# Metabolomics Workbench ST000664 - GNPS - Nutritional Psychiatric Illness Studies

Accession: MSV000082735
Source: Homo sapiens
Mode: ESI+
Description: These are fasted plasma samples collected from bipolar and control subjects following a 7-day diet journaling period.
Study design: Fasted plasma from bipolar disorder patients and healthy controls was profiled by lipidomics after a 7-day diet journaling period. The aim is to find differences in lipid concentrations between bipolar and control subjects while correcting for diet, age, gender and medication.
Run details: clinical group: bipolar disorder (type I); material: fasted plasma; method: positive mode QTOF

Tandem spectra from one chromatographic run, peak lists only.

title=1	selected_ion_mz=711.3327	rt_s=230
m/z,int
711.331,1.00
426.315,0.30
100.110,0.09
59.062,0.08
651.431,0.08
425.302,0.03

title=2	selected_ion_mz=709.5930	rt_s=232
m/z,int
425.308,1.00
709.589,0.53
692.567,0.31
175.132,0.08
117.093,0.07
233.175,0.06
291.218,0.04

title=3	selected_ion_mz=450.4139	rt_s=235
m/z,int
347.316,1.00
433.387,0.42
59.062,0.31
415.362,0.22
151.097,0.18
256.019,0.15
433.148,0.13
341.048,0.09
89.060,0.09
195.038,0.08
329.302,0.08
433.205,0.08
433.179,0.06
133.091,0.06
341.068,0.05
389.960,0.04
365.108,0.04
415.331,0.04

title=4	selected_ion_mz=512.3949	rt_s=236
m/z,int
421.367,1.00
512.391,0.77
495.366,0.64
379.360,0.61
467.372,0.49
477.357,0.45
449.368,0.36
431.348,0.27
335.325,0.23
155.071,0.17
323.333,0.17
113.061,0.17
399.345,0.15
433.390,0.15
449.347,0.14
435.344,0.14
433.360,0.13
361.306,0.12
381.331,0.12
333.326,0.11
417.333,0.11
389.341,0.11
361.343,0.10
221.134,0.09
449.384,0.09
403.362,0.08
495.390,0.07
133.097,0.07

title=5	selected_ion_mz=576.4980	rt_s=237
m/z,int
559.469,1.00
576.497,0.54
279.232,0.39
541.458,0.11
523.442,0.10

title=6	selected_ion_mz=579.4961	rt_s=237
m/z,int
579.497,1.00
561.484,0.79
543.479,0.14
525.470,0.14
562.469,0.05
403.358,0.04
519.388,0.03
195.042,0.03
459.299,0.03

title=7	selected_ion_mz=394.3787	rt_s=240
m/z,int
59.063,1.00
293.005,0.65
232.982,0.62
377.327,0.39
195.122,0.34
377.264,0.33
250.992,0.13
149.024,0.12
148.887,0.11
353.056,0.09
133.088,0.09
311.012,0.09
335.055,0.06
377.167,0.06
150.027,0.06
89.060,0.05
151.035,0.05
146.876,0.05
359.223,0.04

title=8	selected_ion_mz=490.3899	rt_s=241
m/z,int
490.386,1.00
100.113,0.55
237.079,0.13
195.037,0.10
227.173,0.07
395.220,0.06
83.088,0.05
455.343,0.05
391.289,0.04
177.120,0.04
129.076,0.03
222.896,0.03
473.129,0.03
430.240,0.03
248.988,0.02

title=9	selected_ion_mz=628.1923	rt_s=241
m/z,int
371.103,1.00
355.069,0.85
628.192,0.53
445.118,0.27
223.063,0.23
281.051,0.20
266.999,0.20
341.018,0.17
429.090,0.16
297.081,0.07
207.031,0.07
611.167,0.05

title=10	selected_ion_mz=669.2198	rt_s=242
m/z,int
669.216,1.00
59.063,0.24
652.527,0.05
607.033,0.02
652.463,0.02
634.517,0.02
611.396,0.02
609.352,0.02
560.482,0.02
548.938,0.02
195.039,0.01
484.943,0.01
309.131,0.01
609.103,0.01
471.295,0.01
461.930,0.01

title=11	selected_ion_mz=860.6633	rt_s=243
m/z,int
860.663,1.00
842.582,0.06
256.017,0.06
184.075,0.03
843.623,0.03
843.660,0.03
165.091,0.03
800.443,0.02
824.552,0.02
801.465,0.02
341.357,0.02
800.473,0.02
133.084,0.01
177.115,0.01
677.470,0.01
643.706,0.01
816.551,0.01
185.075,0.01
656.409,0.01

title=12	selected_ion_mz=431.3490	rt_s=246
m/z,int
237.084,1.00
195.036,0.61
116.967,0.23
298.282,0.19
297.286,0.12
134.982,0.07
